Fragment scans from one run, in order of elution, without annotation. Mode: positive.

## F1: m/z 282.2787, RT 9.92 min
282.2798 100
217.1040 16
114.0922 16
185.8887 14
247.2455 14
111.0430 12
142.1227 12
265.2118 12
111.0761 12
225.2155 11
266.2566 11
93.0654 11
80.9473 10
224.9034 10

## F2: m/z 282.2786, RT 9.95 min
282.2823 100
265.2507 17
129.1070 14
247.2447 13
266.2610 11
139.1492 11
133.0873 11
184.9831 11
83.0856 10
123.1163 10
224.8761 10
209.8911 8
248.2459 8
111.0789 8

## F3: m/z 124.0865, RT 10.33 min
124.0852 100
97.0728 7
84.0401 5

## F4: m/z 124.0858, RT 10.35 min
124.0852 100
123.0898 7
124.0372 5

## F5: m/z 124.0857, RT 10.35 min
124.0850 100
115.9298 6
115.9597 6

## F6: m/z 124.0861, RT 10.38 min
124.0854 100
117.9310 8
115.9642 7

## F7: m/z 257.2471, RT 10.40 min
257.2482 100
89.0574 10
111.0795 9
167.1434 8
249.8531 7
177.1610 7
135.1140 7
196.9368 6
251.9078 6
174.8963 6
209.0931 6
170.9473 6
173.1758 5
174.8577 5

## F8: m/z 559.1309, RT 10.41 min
559.1304 100
357.0479 8
225.0591 8
358.0691 7
224.0596 7
373.0944 7
374.0927 6
301.0531 5
233.8537 5
539.1061 5
225.0335 4
285.0566 4
203.8615 4
210.9651 4

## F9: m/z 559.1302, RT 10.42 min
559.1317 100
371.1064 6
373.0956 6
372.0974 5
374.0979 4
300.0588 3
224.0624 3
357.0714 3
446.1303 3
99.0570 3
358.0709 2
228.7947 2
283.0502 2
85.1012 2

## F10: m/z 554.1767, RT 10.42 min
371.1036 100
223.0622 47
299.0589 30
372.0930 26
355.0724 24
285.0106 23
297.0785 21
356.0673 16
281.0505 13
283.0339 11
147.0643 10
332.2197 10
225.0424 9
356.0967 9

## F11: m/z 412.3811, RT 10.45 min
156.1387 100
412.3811 53
394.3713 31
395.3692 17
157.1443 15
180.0027 9
392.9027 9
327.2424 8
215.9880 6
266.9142 6
273.1258 6
285.8875 6
393.7960 6
253.1815 6

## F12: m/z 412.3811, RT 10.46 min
156.1381 100
394.3746 41
412.3848 37
395.3771 18
80.9452 15
115.0042 12
174.1487 12
171.0237 11
139.1066 10
366.8035 10
184.8900 9
215.9996 8
394.2465 8
158.0688 7

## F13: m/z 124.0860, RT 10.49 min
124.0846 100
115.9626 6

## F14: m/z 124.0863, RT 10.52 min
124.0855 100
116.9696 8
96.0515 6

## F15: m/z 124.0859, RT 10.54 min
124.0856 100
83.0608 21

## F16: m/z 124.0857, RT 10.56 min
124.0859 100
84.9517 6
115.9635 6

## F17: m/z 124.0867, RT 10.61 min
124.0859 100
101.9492 8

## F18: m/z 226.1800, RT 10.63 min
226.1805 100
175.1477 16
125.0704 15
221.1439 15
133.1009 14
209.1578 14
161.9722 13
181.0692 13
199.1900 13
218.0365 13
210.1632 13
107.0845 11
124.0883 11
135.1157 11

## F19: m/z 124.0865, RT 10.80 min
124.0868 100
115.9654 7

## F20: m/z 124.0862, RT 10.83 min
124.0861 100
113.9608 5

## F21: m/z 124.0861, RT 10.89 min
124.0867 100
116.9713 3

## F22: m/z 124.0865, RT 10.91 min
124.0859 100
123.0894 17
124.0361 5

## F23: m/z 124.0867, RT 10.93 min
124.0846 100
113.9623 6

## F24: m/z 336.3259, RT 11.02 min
336.3276 100
319.2978 55
320.3015 20
83.0837 18
184.1734 17
240.2332 14
151.1458 13
294.2901 12
318.3246 12
170.1488 11
94.0788 10
226.2126 10
207.1867 10
231.2131 10

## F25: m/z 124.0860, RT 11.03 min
124.0856 100
115.9655 6

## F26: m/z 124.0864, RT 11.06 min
124.0882 100
107.0580 7

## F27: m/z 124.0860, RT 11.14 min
124.0861 100
123.0907 12
124.0357 12

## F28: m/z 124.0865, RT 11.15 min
124.0852 100
115.9643 4

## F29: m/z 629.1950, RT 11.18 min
371.0996 100
223.0643 48
372.1047 45
225.0416 44
445.1168 44
355.0720 41
356.0742 33
299.0874 33
357.0665 31
285.0050 30
283.0207 26
373.0973 24
281.0460 21
300.0628 21

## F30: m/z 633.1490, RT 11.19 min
633.1507 100
373.1003 12
223.0660 9
371.1047 9
372.1085 8
299.0821 6
374.1000 5
225.0608 4
300.0636 4
374.0702 4
282.0498 4
431.0886 4
285.0066 4
299.0524 3

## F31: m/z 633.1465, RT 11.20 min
633.1465 100
373.0993 11
224.0602 11
373.0646 10
283.0525 9
374.1104 8
355.0717 8
431.1012 7
356.0775 7
207.0365 6
223.0636 5
298.0823 5
372.0945 5
372.1251 5

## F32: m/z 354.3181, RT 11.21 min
354.3189 100
331.3053 56
131.0854 22
153.0886 16
140.9058 14
332.3144 13
352.3440 12
77.0026 11
143.0899 11
313.2833 11
115.0833 11
129.0737 9
163.1149 8
113.0682 8

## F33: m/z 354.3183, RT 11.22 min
354.3190 100
331.3040 79
332.3091 22
349.3112 15
295.2816 14
75.0239 14
313.2903 11
236.9794 10
311.2682 10
132.0830 10
289.8005 9
291.9508 9
95.0119 8
113.1263 8

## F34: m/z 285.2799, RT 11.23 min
285.2784 100
85.0969 23
135.1173 19
81.0716 18
255.1176 18
89.0592 17
243.2368 15
97.1055 14
243.8810 11
220.8574 9
171.1433 9
256.8939 9
201.1855 8
190.8410 8

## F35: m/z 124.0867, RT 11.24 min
124.0877 100
102.9805 8
115.9623 7
85.0749 5

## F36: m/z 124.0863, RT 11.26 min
124.0862 100
123.0910 15
124.0546 3
123.9488 2

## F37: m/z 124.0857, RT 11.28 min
124.0861 100
81.0444 6
83.0568 5

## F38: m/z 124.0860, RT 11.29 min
124.0870 100
115.9621 5

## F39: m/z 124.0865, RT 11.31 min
124.0860 100
123.0898 18
123.0535 15
124.0395 3

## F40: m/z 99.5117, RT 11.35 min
89.0058 100
88.0023 63
80.0535 27

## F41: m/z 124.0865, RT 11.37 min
124.0858 100
123.0889 13

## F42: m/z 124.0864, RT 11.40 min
124.0854 100
107.0611 6

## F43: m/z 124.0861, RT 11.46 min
124.0871 100
123.0921 12
123.0739 3
123.9673 2

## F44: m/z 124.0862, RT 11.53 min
124.0869 100
74.9368 4

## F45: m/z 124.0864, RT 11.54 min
124.0874 100
115.9599 10

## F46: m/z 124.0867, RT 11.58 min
124.0864 100
115.9631 4

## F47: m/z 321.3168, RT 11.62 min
321.3174 100
125.1349 11
121.1026 10
109.0978 10
178.9742 9
317.0059 8
239.8873 8
261.8503 8
303.3054 7
149.1384 5

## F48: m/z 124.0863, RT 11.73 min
124.0854 100
83.0590 5
116.9709 3

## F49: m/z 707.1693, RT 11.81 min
707.1704 100
357.0706 7
299.0611 6
297.0948 6
446.1277 5
447.1147 4
225.0651 4
361.0293 4
373.0996 4
117.0945 4
150.0486 4
223.0649 4
448.1150 3
301.0576 3

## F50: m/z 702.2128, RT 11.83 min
371.1038 100
355.0696 88
299.0630 83
445.1159 80
285.0083 57
223.0628 55
225.0432 54
372.0979 49
281.0533 48
356.0721 44
359.0247 37
108.0839 37
300.0602 35
357.0743 34

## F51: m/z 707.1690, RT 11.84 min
707.1665 100
371.1018 14
373.1049 9
679.4455 4
301.0584 4
286.9985 4
342.7692 4
448.1169 4
447.1172 4
357.0623 3
372.1079 3
209.0170 3
223.0634 3
360.0244 3

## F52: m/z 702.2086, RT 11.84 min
371.1039 100
355.0677 91
299.0600 88
285.0079 68
372.1042 68
281.0500 55
359.0345 50
445.1241 49
315.0907 45
287.0339 39
313.2032 36
429.0926 35
446.1189 34
115.0697 33

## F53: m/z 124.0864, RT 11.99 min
124.0856 100
115.9603 2

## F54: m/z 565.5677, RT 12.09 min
565.5685 100
282.2791 49
310.3113 37
283.2861 11
299.3063 10
309.3261 10
281.2920 8
311.3181 8
563.4982 6
547.5884 4
89.0600 4
328.3439 3
413.2126 3
178.9135 3

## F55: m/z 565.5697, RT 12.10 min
565.5671 100
282.2783 72
310.3110 49
327.3367 14
309.3297 10
283.2840 9
281.2924 8
299.3098 7
311.3085 6
328.3408 5
547.5640 4
173.9849 4
532.4848 4
300.3096 4

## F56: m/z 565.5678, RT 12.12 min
565.5685 100
310.3112 48
282.2799 39
299.3072 15
311.3123 15
309.3249 14
281.2939 10
283.2826 9
327.3372 8
328.3390 8
563.4967 3
87.0556 2
87.9745 2
181.9552 2

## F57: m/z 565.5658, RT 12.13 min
565.5681 100
310.3107 45
282.2803 41
327.3379 14
283.2809 13
299.3069 10
309.3295 9
281.2923 7
311.3121 5
563.4770 5
284.2897 3
328.3418 3
282.2180 2
300.3070 2

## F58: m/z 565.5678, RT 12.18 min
565.5674 100
282.2796 47
310.3109 43
311.3143 15
327.3366 11
309.3283 11
299.3033 10
283.2826 8
281.2961 7
563.5078 3
328.3458 3
300.3068 1
547.5580 1
284.2898 1

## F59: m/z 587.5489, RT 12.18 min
587.5487 100
244.8471 3
311.2757 3
585.4933 2
111.0816 2
332.7557 2
254.8182 2
565.5785 2
585.3652 2
439.3958 2
585.4365 1
545.6498 1
548.5173 1
474.8392 1

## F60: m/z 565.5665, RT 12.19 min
565.5670 100
282.2791 46
310.3109 44
299.3073 12
283.2834 11
311.3151 10
327.3356 9
309.3271 9
281.2964 6
300.3063 4
563.5056 2
328.3427 1
312.3230 1
284.2858 1

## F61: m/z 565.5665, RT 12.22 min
565.5673 100
282.2786 59
310.3108 54
299.3058 13
311.3128 12
327.3383 11
281.2946 10
309.3260 8
283.2833 7
328.3390 2
284.2882 2
300.3123 2
563.5015 1
312.3170 1

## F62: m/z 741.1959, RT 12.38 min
299.0609 100
503.1108 67
359.0252 56
281.0551 37
429.0866 36
300.0689 27
147.0625 26
341.0266 23
149.0448 21
504.1051 21
301.0564 20
344.9754 18
361.0346 18
505.1013 18

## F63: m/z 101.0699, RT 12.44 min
101.0690 100
100.0773 23
100.0036 9
101.1115 7

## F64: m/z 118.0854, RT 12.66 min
118.0857 100
97.0099 13

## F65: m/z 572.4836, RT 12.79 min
296.2360 100
572.4805 59
297.2384 17
570.5666 6
310.2522 6
382.3436 6
167.0746 5
287.2588 5
298.2575 5
183.1003 5
198.0121 4
519.5093 4
555.4013 4
163.1047 4

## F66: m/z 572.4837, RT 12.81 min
296.2352 100
572.4799 93
297.2390 14
380.3280 11
191.1375 10
286.2540 9
382.3459 8
383.3514 4
310.2509 4
342.7839 4
528.9819 4
226.1578 3
162.1018 3
327.1699 3

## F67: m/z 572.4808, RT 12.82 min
296.2366 100
572.4832 66
297.2393 26
239.1655 6
191.1448 5
382.3528 4
310.2603 3
216.1775 3
416.2928 3
133.1011 2
383.3076 2
298.2362 2
570.4835 2
309.9274 2

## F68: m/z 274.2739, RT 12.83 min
274.2756 100
216.0059 12
231.0870 12
221.1238 11
257.0269 8
174.1175 8
240.8586 7
88.0725 5
257.2618 5

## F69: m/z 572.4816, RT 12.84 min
296.2359 100
572.4828 68
297.2391 35
191.1438 5
286.2554 5
382.3446 4
298.2479 4
383.3552 3
310.2466 3
380.3319 3
384.8639 2
175.1142 2
296.9378 2
311.2648 2

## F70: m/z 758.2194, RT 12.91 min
758.2231 100
239.0952 64
429.0896 63
299.0612 45
281.0508 35
149.0438 25
147.0651 25
167.0587 23
359.0309 23
503.1051 23
285.0103 22
344.9762 21
355.0706 21
360.0224 18

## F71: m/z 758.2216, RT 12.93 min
758.2216 100
299.0601 72
503.1057 59
359.0229 28
429.0862 25
281.0507 22
239.0931 21
149.0452 21
355.0713 19
360.0287 19
300.0622 19
225.0462 18
418.9934 14
504.1054 14

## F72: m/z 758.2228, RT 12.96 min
758.2216 100
299.0625 42
503.1069 34
429.0903 29
281.0525 26
149.0448 24
359.0290 21
415.0382 18
300.0642 17
167.0549 17
221.0827 17
239.0953 16
225.0433 15
504.1043 14

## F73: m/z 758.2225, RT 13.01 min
758.2212 100
299.0610 63
503.1097 40
239.0941 30
225.0435 28
429.0887 23
149.0453 22
281.0508 20
504.1076 19
359.0302 16
415.0405 13
355.0721 12
147.0640 12
300.0596 12

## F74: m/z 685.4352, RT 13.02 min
685.4360 100
283.1850 5
563.5099 4
97.0917 4
140.0809 4
187.9645 4
343.2484 4
307.8665 4
583.3976 4
619.4969 4
683.3558 3
295.0948 3
466.8456 3
469.7811 3

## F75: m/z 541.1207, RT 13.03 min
541.1235 100
282.2793 50
538.5430 27
283.2804 24
299.3078 14
281.2935 9
539.5430 8
328.9684 8
281.0456 7
505.1183 7
521.1292 7
282.8153 6
227.0656 5
300.0638 5

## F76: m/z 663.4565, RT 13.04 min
663.4520 100
495.2628 65
551.3288 49
439.1968 43
607.3884 37
383.1351 23
136.0750 18
327.0790 17
384.1532 12
440.2081 11
256.8145 11
552.3300 11
369.8313 10
608.3915 10

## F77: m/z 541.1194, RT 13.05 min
541.1203 100
282.2794 20
538.5397 20
521.1377 7
506.1015 6
505.1104 6
302.0574 6
283.2811 5
301.0569 5
299.3116 3
539.5466 3
538.1742 3
281.2993 3
299.0628 3

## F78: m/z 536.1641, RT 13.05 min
282.2781 100
299.0593 41
281.0537 24
299.3061 22
300.0619 21
283.2842 20
344.9730 14
149.0429 14
503.1051 13
519.1385 11
415.0381 10
536.1671 10
281.2941 9
521.1416 8

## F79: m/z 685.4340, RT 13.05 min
685.4368 100
137.1090 6
514.8430 6
664.5177 5
428.3033 5
433.3236 5
165.1187 4
437.2861 4
117.0894 4
566.3578 4
184.9773 4
438.9137 4
683.4675 4
175.1273 4

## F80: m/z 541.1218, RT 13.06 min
541.1230 100
538.5417 14
283.2833 12
282.2825 10
301.0600 6
281.2943 4
299.0659 4
505.1005 3
300.0604 3
538.1603 3
299.3086 2
521.1360 2
148.0709 2
149.0405 2

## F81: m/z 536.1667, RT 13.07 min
282.2802 100
299.0602 40
536.1643 33
519.1401 25
281.2947 24
299.3059 21
503.1076 21
281.0525 21
283.2820 20
149.0443 17
300.0607 13
520.1454 12
504.1062 11
415.0366 11

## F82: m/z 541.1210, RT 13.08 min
541.1203 100
538.5378 13
282.2790 9
538.1660 8
521.1352 7
283.2823 5
301.0611 4
537.5458 3
522.1320 3
281.3033 3
539.1707 3
539.5499 2
299.0617 2
506.1081 2

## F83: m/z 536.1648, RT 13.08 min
282.2787 100
299.0623 49
519.1381 26
300.0632 25
503.1075 23
536.1633 23
281.0509 22
299.3078 20
344.9745 19
149.0434 19
283.2853 19
281.2955 18
301.0598 15
359.0320 11

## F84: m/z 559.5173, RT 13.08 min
559.5173 100
557.0975 29
107.9645 2
285.8197 1
310.3139 1
305.8405 1
345.8982 1
386.6883 1
400.7217 1
476.6668 1
522.6422 1
348.7940 1
475.9895 1

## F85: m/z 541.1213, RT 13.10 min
541.1207 100
538.5408 20
282.2806 17
283.2834 10
505.1082 6
538.1590 6
539.5422 5
281.2957 4
299.3078 4
521.1404 4
539.1655 4
300.3089 4
301.0598 4
299.0581 4

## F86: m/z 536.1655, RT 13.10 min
282.2798 100
299.0610 45
503.1065 29
536.1660 24
519.1440 21
283.2845 13
281.0513 13
300.0606 13
281.3013 12
299.3060 12
504.1038 11
505.1028 9
149.0427 9
167.0569 8

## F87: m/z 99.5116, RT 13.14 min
99.5144 100
97.0100 44
88.0038 42
79.9967 12

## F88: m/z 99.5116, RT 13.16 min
97.0089 100
88.0037 18
83.9996 15
89.0020 12
78.9995 11
98.0054 10
79.9942 10
94.0011 10
91.9888 6
87.9885 4

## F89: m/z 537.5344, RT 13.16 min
282.2806 100
537.5352 73
299.3060 27
283.2810 17
281.2934 15
299.0608 14
503.1070 11
415.0393 7
300.3124 5
505.0990 5
281.0515 5
519.1389 4
147.0663 4
359.0292 3

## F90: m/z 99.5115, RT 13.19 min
97.0082 100
88.0031 63
98.0048 44
78.9999 21
88.9994 9
97.9337 4

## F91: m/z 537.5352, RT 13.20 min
282.2803 100
537.5355 58
299.3032 21
281.2962 20
283.2791 19
299.0599 12
149.0462 6
519.1374 5
281.0535 4
221.0834 4
520.1201 4
300.0612 3
300.3115 3
301.0565 3

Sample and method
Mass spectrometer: maXis
Study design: Standards and controls accompanying a study of the metabolome of Belizean sediment. The runs include pure compound standards, a resin blank and sediment extracts made with different solvents.
This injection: run type: standard; method: maXis; material: erucamide
Data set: Standards and Controls Relating to Belizean Sediment Metabolome Analysis
